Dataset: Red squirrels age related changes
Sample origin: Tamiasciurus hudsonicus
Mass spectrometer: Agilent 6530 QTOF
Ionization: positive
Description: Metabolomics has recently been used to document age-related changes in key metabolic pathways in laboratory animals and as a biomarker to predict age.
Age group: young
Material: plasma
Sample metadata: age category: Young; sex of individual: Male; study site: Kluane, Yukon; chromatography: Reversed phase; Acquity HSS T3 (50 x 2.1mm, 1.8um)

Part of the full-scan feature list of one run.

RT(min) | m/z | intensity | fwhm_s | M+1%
22.10 | 459.311 | 3.8e3 | 4 | -
22.10 | 381.264 | 3.7e3 | 2 | -
22.10 | 535.344 | 3.7e3 | 3 | -
22.10 | 369.246 | 3.6e3 | 2 | -
22.10 | 293.215 | 2.6e3 | 2 | -
22.11 | 512.417 | 1.6e4 | 3 | -
22.11 | 495.388 | 5.4e3 | 4 | -
22.11 | 436.768 | 5.3e3 | 2 | 29
22.11 | 428.772 | 4.1e3 | 2 | -
22.12 | 801.986 | 1.5e4 | 2 | 87
22.12 | 287.634 | 1.1e4 | 2 | 31
22.12 | 289.632 | 1.0e4 | 3 | 37
22.12 | 550.303 | 8.8e3 | 2 | 52
22.12 | 547.802 | 7.4e3 | 2 | -
22.12 | 287.135 | 5.6e3 | 2 | -
22.12 | 271.659 | 3.5e3 | 2 | -
22.12 | 807.966 | 1.4e4 | 3 | 84
22.12 | 806.965 | 7.9e3 | 3 | 71
22.12 | 810.978 | 7.5e3 | 5 | 93
22.12 | 806.468 | 4.1e3 | 2 | -
22.12 | 820.465 | 3.0e3 | 4 | 76
22.16 | 547.330 | 6.3e3 | 3 | -
22.17 | 283.263 | 1.8e4 | 8 | 22
22.17 | 561.396 | 1.5e4 | 6 | 35
22.17 | 560.300 | 5.3e3 | 8 | 47
22.17 | 556.440 | 4.5e3 | 6 | -
22.17 | 265.251 | 3.3e3 | 9 | -
22.17 | 979.578 | 1.4e4 | 3 | 55
22.17 | 551.314 | 1.1e4 | 6 | 65
22.17 | 590.322 | 7.9e3 | 7 | -
22.17 | 605.423 | 7.5e3 | 4 | 31
22.17 | 977.566 | 3.0e3 | 5 | 53
22.17 | 460.283 | 2.8e3 | 3 | -
22.18 | 377.236 | 7.3e3 | 3 | -
22.18 | 530.791 | 4.8e3 | 3 | -
22.18 | 456.404 | 4.0e3 | 3 | 36
22.18 | 778.963 | 3.1e3 | 4 | 50
22.18 | 429.780 | 3.0e3 | 9 | -
22.18 | 412.345 | 2.7e3 | 4 | -
22.19 | 534.354 | 1.8e4 | 4 | -
22.19 | 995.609 | 1.3e4 | 3 | 57
22.19 | 536.303 | 7.5e3 | 4 | 56
22.19 | 258.623 | 7.3e3 | 5 | 25
22.19 | 786.976 | 6.9e3 | 3 | 84
22.19 | 765.961 | 6.0e3 | 3 | 86
22.19 | 789.975 | 5.8e3 | 3 | 45
22.19 | 537.300 | 5.1e3 | 3 | -
22.19 | 184.074 | 5.0e3 | 5 | -
22.19 | 536.798 | 4.3e3 | 5 | -
22.19 | 649.450 | 3.3e3 | 4 | -
22.19 | 795.965 | 3.1e3 | 4 | 70
22.19 | 537.794 | 2.9e3 | 4 | -
22.20 | 515.310 | 1.1e4 | 3 | 51
22.20 | 399.220 | 8.5e3 | 3 | -
22.20 | 535.341 | 6.3e3 | 5 | -
22.20 | 774.977 | 5.9e3 | 3 | 78
22.20 | 276.634 | 5.1e3 | 4 | 38
22.20 | 297.149 | 4.6e3 | 4 | -
22.20 | 184.072 | 4.5e3 | 4 | -
22.20 | 240.101 | 3.8e3 | 5 | -
22.20 | 506.791 | 3.7e3 | 4 | -
22.20 | 270.623 | 3.3e3 | 5 | -
22.20 | 538.297 | 3.2e3 | 5 | -
22.20 | 417.779 | 2.7e3 | 3 | 47
22.21 | 291.647 | 8.7e3 | 6 | 36
22.21 | 556.338 | 7.0e3 | 4 | 32
22.21 | 463.304 | 7.0e3 | 5 | 32
22.21 | 430.386 | 3.7e3 | 3 | -
22.21 | 868.562 | 3.4e3 | 3 | 62
22.21 | 275.633 | 3.2e3 | 5 | -
22.21 | 559.323 | 2.7e3 | 3 | -
22.22 | 454.293 | 1.6e4 | 3 | 31
22.22 | 273.648 | 5.1e3 | 4 | 30
22.22 | 580.315 | 3.7e3 | 5 | -
22.22 | 268.645 | 3.0e3 | 4 | -
22.22 | 410.259 | 1.3e4 | 4 | -
22.22 | 373.237 | 6.0e3 | 4 | 27
22.22 | 466.300 | 3.4e3 | 3 | -
22.22 | 216.093 | 3.2e3 | 3 | -
22.22 | 289.140 | 2.8e3 | 4 | -
22.22 | 533.328 | 2.7e3 | 4 | -
22.23 | 507.330 | 1.2e4 | 4 | -
22.23 | 353.176 | 5.9e3 | 3 | -
22.23 | 570.347 | 5.8e3 | 8 | -
22.23 | 297.240 | 4.3e3 | 5 | -
22.23 | 600.276 | 3.9e3 | 7 | -
22.23 | 339.223 | 2.7e3 | 4 | -
22.24 | 551.355 | 1.2e4 | 3 | -
22.24 | 292.655 | 1.2e4 | 4 | -
22.24 | 101.965 | 4.1e3 | 6 | -
22.24 | 301.641 | 3.4e3 | 3 | -
22.24 | 407.288 | 2.6e3 | 3 | -
22.25 | 309.239 | 1.1e4 | 4 | 22
22.25 | 333.244 | 6.5e3 | 5 | 23
22.25 | 437.305 | 4.0e3 | 3 | -
22.25 | 126.985 | 3.4e3 | 5 | -
22.25 | 140.962 | 3.1e3 | 3 | -
22.26 | 331.228 | 1.7e4 | 3 | -
22.26 | 141.959 | 1.4e4 | 5 | -
22.26 | 365.269 | 1.4e4 | 3 | 26
